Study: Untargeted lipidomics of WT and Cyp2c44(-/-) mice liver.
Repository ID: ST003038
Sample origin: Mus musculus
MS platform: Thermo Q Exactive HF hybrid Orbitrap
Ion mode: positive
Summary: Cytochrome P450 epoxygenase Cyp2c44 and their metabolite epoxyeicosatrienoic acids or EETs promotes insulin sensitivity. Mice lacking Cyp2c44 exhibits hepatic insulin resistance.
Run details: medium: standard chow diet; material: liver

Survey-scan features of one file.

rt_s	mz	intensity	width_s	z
372	498.450	1.2e6	11	1
372	451.377	1.1e6	5	-
373	698.440	5.5e6	5	1
373	658.366	3.8e6	6	1
373	347.295	2.8e6	4	-
373	802.525	1.7e6	6	1
373	540.328	1.4e6	4	-
373	860.490	1.2e6	18	-
373	632.412	1.1e6	4	-
373	702.435	1.1e6	8	-
373	436.254	8.8e5	57	-
374	326.305	3.5e6	5	1
374	716.451	2.9e6	6	1
374	285.221	2.9e6	7	1
374	458.421	1.2e6	7	-
375	846.551	6.1e6	12	1
375	808.571	4.1e6	7	1
375	383.351	2.1e6	5	-
375	341.305	2.0e6	4	-
375	596.392	1.8e6	4	-
375	400.378	1.6e6	5	-
375	566.383	1.6e6	4	-
375	496.436	9.7e5	15	-
375	572.488	9.2e5	5	-
375	214.089	8.8e5	154	-
376	710.460	6.5e6	5	1
376	472.400	3.7e6	5	-
376	421.367	2.8e6	9	1
376	436.355	2.1e6	3	-
377	696.446	6.5e6	5	1
377	790.523	6.3e6	4	1
377	1005.688	4.0e6	4	-
377	700.456	3.7e6	4	1
377	1131.755	3.3e6	5	1
378	524.592	6.6e6	5	-
378	521.412	4.6e6	6	-
378	527.354	4.4e6	5	-
378	522.406	1.3e6	5	-
378	507.360	1.3e6	4	-
379	706.503	3.7e6	5	1
